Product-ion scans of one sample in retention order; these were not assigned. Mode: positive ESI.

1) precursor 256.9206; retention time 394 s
(233.903,100)
(251.909,77)
(234.900,29)
(229.901,27)
(215.884,26)
(233.937,26)
(95.018,24)
(255.118,23)
(239.236,22)
(139.988,22)

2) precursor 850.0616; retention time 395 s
(184.076,100)
(850.067,71)
(808.003,61)
(675.980,41)
(846.517,34)
(474.919,32)
(599.991,30)
(312.012,27)
(652.571,26)
(557.335,25)

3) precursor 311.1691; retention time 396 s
(240.095,100)
(181.019,48)
(184.073,33)
(171.081,33)
(255.993,32)
(273.000,31)
(235.168,31)
(277.007,30)
(143.972,26)
(231.927,26)

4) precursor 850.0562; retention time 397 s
(807.989,100)
(835.644,18)
(238.088,14)
(834.586,12)
(797.629,12)
(808.995,11)
(784.779,11)
(546.352,11)
(226.836,10)
(310.057,10)

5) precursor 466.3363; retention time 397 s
(466.330,100)
(294.313,92)
(382.232,26)
(124.014,24)
(448.313,24)
(320.817,23)
(262.862,20)
(343.764,19)
(155.014,17)
(392.278,15)

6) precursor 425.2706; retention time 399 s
(425.270,100)
(423.294,36)
(391.744,34)
(183.064,32)
(162.945,29)
(113.065,27)
(409.711,27)
(214.953,27)
(407.340,26)
(335.105,26)

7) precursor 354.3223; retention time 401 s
(264.267,100)
(331.302,51)
(184.073,40)
(99.065,31)
(95.085,20)
(257.271,19)
(265.273,19)
(185.081,17)
(155.049,16)
(313.936,16)

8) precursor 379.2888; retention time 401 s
(287.231,100)
(269.226,34)
(295.184,31)
(217.162,29)
(245.217,29)
(161.098,26)
(175.109,25)
(288.245,23)
(292.021,23)
(260.248,20)

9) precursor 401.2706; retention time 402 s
(401.269,100)
(184.074,25)
(377.998,13)
(389.255,13)
(131.092,9)
(390.254,9)
(182.959,8)
(385.323,8)
(322.163,8)
(335.838,7)

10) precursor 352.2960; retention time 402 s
(184.074,100)
(264.271,87)
(95.087,19)
(343.289,19)
(305.827,18)
(167.856,16)
(127.152,15)
(82.024,15)
(131.090,14)
(221.220,13)

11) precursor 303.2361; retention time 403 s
(147.114,100)
(219.139,99)
(121.101,66)
(243.899,66)
(188.880,65)
(195.137,64)
(175.148,56)
(169.098,53)
(203.170,52)
(95.084,52)

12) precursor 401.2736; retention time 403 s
(390.253,100)
(371.767,45)
(378.997,33)
(283.022,29)
(115.964,27)
(378.014,27)
(389.257,27)
(117.953,26)
(271.932,26)
(362.761,26)

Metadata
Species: Homo sapiens
Instrument: maXis
Study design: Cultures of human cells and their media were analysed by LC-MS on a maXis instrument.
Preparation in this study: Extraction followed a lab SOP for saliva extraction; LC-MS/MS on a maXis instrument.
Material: cell culture
Method: maXis
Data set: Human cell cultures
